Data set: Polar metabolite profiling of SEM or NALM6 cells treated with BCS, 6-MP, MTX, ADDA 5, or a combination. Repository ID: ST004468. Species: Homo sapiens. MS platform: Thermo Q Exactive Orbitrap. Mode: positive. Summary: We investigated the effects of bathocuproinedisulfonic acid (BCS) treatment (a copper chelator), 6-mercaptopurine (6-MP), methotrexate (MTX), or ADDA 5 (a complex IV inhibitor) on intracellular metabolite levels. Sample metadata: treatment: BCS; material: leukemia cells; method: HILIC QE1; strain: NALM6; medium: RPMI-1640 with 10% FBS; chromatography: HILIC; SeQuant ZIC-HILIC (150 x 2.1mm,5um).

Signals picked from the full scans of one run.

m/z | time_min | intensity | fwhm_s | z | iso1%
371.108 | 2.93 | 4.0e5 | 32 | - | -
284.123 | 2.93 | 3.7e5 | 27 | - | -
255.097 | 2.93 | 3.3e5 | 46 | - | -
140.081 | 2.93 | 2.8e5 | 11 | - | -
245.113 | 2.93 | 2.6e5 | 10 | - | -
221.055 | 2.93 | 2.4e5 | 16 | - | -
154.061 | 2.93 | 2.4e5 | 10 | - | -
900.857 | 2.93 | 2.2e5 | 13 | - | -
268.118 | 2.93 | 2.1e5 | 11 | - | -
681.482 | 2.93 | 2.1e5 | 21 | - | -
436.044 | 2.93 | 2.0e5 | 14 | - | -
748.525 | 2.93 | 2.0e5 | 11 | - | -
445.382 | 2.93 | 2.0e5 | 13 | - | -
279.144 | 2.93 | 1.9e5 | 11 | - | -
80.020 | 2.96 | 7.5e5 | 11 | - | -
120.047 | 2.96 | 7.1e5 | 13 | - | -
120.065 | 2.96 | 5.3e5 | 22 | - | -
235.068 | 2.96 | 4.1e5 | 17 | - | -
184.108 | 2.96 | 3.8e5 | 13 | - | -
129.075 | 2.96 | 3.7e5 | 8 | - | -
411.096 | 2.96 | 3.5e5 | 21 | - | -
378.075 | 2.96 | 3.5e5 | 33 | - | -
354.074 | 2.96 | 3.2e5 | 17 | - | -
188.091 | 2.96 | 3.2e5 | 16 | - | -
894.850 | 2.96 | 2.9e5 | 13 | - | -
228.097 | 2.96 | 2.8e5 | 11 | - | -
548.228 | 2.96 | 2.7e5 | 65 | - | -
241.150 | 2.96 | 2.6e5 | 13 | - | -
324.118 | 2.96 | 1.9e5 | 21 | - | -
148.096 | 2.96 | 1.9e5 | 8 | - | -
815.634 | 2.96 | 1.8e5 | 13 | - | -
491.104 | 2.98 | 7.4e5 | 29 | - | -
216.086 | 2.98 | 7.4e5 | 14 | - | -
224.102 | 2.98 | 5.9e5 | 17 | - | -
192.086 | 2.98 | 4.5e5 | 13 | - | -
184.084 | 2.98 | 4.0e5 | 14 | - | -
396.139 | 2.98 | 4.0e5 | 27 | - | -
868.885 | 2.98 | 3.6e5 | 6 | - | -
419.112 | 2.98 | 3.3e5 | 102 | - | -
268.092 | 2.98 | 3.1e5 | 51 | - | -
523.954 | 2.98 | 2.9e5 | 19 | - | -
309.126 | 2.98 | 2.8e5 | 21 | - | -
422.977 | 2.98 | 2.5e5 | 11 | - | -
453.161 | 2.98 | 2.4e5 | 19 | - | -
442.912 | 2.98 | 2.3e5 | 24 | - | -
720.551 | 2.98 | 2.0e5 | 22 | - | -
460.041 | 3.01 | 3.3e5 | 16 | - | -
136.021 | 3.01 | 1.6e5 | 46 | - | -
202.180 | 3.04 | 4.9e5 | 21 | - | -
257.058 | 3.04 | 4.0e5 | 40 | - | -
369.092 | 3.04 | 3.5e5 | 36 | - | -
440.943 | 3.04 | 2.6e5 | 13 | - | -
563.052 | 3.04 | 2.5e5 | 25 | - | -
114.055 | 3.04 | 2.2e5 | 10 | - | -
357.092 | 3.04 | 1.9e5 | 41 | - | -
211.107 | 3.04 | 1.8e5 | 8 | - | -
257.062 | 3.06 | 8.6e5 | 41 | - | -
246.060 | 3.06 | 6.3e5 | 38 | - | -
350.157 | 3.06 | 4.3e5 | 110 | - | -
285.107 | 3.06 | 4.2e5 | 51 | - | -
150.055 | 3.06 | 4.1e5 | 35 | - | -
685.019 | 3.06 | 3.7e5 | 11 | - | -
128.070 | 3.06 | 3.5e5 | 94 | - | -
121.039 | 3.06 | 3.3e5 | 24 | - | -
836.913 | 3.06 | 2.8e5 | 14 | - | -
453.932 | 3.06 | 2.6e5 | 22 | - | -
354.227 | 3.06 | 2.4e5 | 97 | - | -
256.129 | 3.06 | 2.2e5 | 25 | - | -
354.129 | 3.06 | 2.0e5 | 13 | - | -
258.073 | 3.09 | 8.9e5 | 38 | - | -
215.066 | 3.09 | 8.9e5 | 40 | - | -
446.010 | 3.09 | 7.4e5 | 49 | - | -
112.039 | 3.09 | 4.0e5 | 30 | - | -
377.145 | 3.09 | 3.1e5 | 8 | - | -
303.070 | 3.09 | 3.1e5 | 19 | - | -
147.076 | 3.09 | 3.0e5 | 13 | - | -
228.086 | 3.09 | 2.9e5 | 46 | - | -
187.071 | 3.09 | 2.6e5 | 16 | - | -
431.093 | 3.09 | 2.2e5 | 24 | - | -
241.118 | 3.09 | 2.1e5 | 13 | - | -
207.073 | 3.12 | 9.0e5 | 11 | - | -
240.086 | 3.12 | 5.0e5 | 35 | - | -
185.026 | 3.12 | 3.2e5 | 9 | - | -
286.139 | 3.12 | 2.3e5 | 21 | - | -
440.054 | 3.12 | 2.3e5 | 14 | - | -
311.171 | 3.12 | 2.1e5 | 13 | - | -
190.107 | 3.12 | 1.6e5 | 8 | - | -
211.088 | 3.14 | 8.3e5 | 14 | - | -
193.077 | 3.14 | 6.7e5 | 11 | - | -
140.070 | 3.14 | 6.2e5 | 17 | - | -
169.060 | 3.14 | 6.2e5 | 14 | - | -
185.108 | 3.14 | 3.5e5 | 11 | - | -
167.074 | 3.14 | 3.3e5 | 11 | - | -
830.905 | 3.14 | 2.0e5 | 62 | - | -
404.121 | 3.14 | 1.9e5 | 48 | - | -
153.065 | 3.17 | 6.9e5 | 36 | - | -
254.107 | 3.17 | 5.9e5 | 97 | - | -
289.065 | 3.17 | 5.1e5 | 14 | - | -
154.073 | 3.17 | 4.8e5 | 14 | - | -
215.138 | 3.17 | 3.2e5 | 36 | - | -
